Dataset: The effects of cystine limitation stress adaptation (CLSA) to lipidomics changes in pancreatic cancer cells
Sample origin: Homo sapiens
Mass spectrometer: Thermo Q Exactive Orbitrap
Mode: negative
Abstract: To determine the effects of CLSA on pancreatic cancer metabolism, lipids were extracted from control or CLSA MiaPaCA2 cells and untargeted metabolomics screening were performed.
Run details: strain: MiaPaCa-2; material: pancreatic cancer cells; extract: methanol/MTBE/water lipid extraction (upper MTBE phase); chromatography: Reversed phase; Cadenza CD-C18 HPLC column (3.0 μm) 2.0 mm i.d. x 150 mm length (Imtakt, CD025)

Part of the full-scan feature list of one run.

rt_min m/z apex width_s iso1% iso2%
26.99 168.9901 6.0e4 37 - -
26.99 483.0093 5.7e4 199 - -
26.99 231.1242 5.6e4 65 - -
26.99 159.9766 5.6e4 19 - -
27.05 876.7128 6.0e5 12 62 -
27.05 814.6744 3.3e5 12 - -
27.05 1011.8173 3.2e5 11 61 -
27.05 770.6938 1.4e5 11 - -
27.05 185.1190 8.5e4 274 - -
27.05 160.0705 8.1e4 91 - -
27.05 259.0824 7.9e4 44 - -
27.05 401.1825 6.5e4 59 - -
27.09 882.7016 2.1e5 11 - -
27.09 230.9865 1.5e5 207 - -
27.09 161.0464 1.2e5 138 - -
27.14 1357.9175 1.6e5 11 - -
27.14 146.9670 1.3e5 34 - -
27.14 601.0311 5.9e4 123 - -
27.17 619.6430 1.2e5 25 - -
27.17 754.6990 1.0e5 12 - -
27.17 299.1503 6.8e4 34 - -
27.23 859.6962 1.3e5 10 - -
27.23 620.6458 1.2e5 17 - -
27.23 189.0777 9.2e4 65 - -
27.23 455.0142 9.1e4 264 - -
27.23 250.1451 9.0e4 302 - -
27.23 213.1503 8.5e4 138 - -
27.23 465.0185 7.6e4 46 - -
27.23 497.0247 7.5e4 28 - -
27.23 403.0216 6.7e4 63 - -
27.23 332.2811 6.4e4 27 - -
27.23 255.1969 6.2e4 86 - -
27.28 994.9446 9.4e4 216 - -
27.28 271.0011 8.5e4 26 - -
27.28 449.0240 7.1e4 53 - -
27.28 399.0102 6.8e4 46 - -
27.28 583.0406 6.7e4 49 - -
27.28 192.9899 6.5e4 48 - -
27.34 698.4751 5.7e5 11 81 -
27.34 944.9489 1.9e5 168 - -
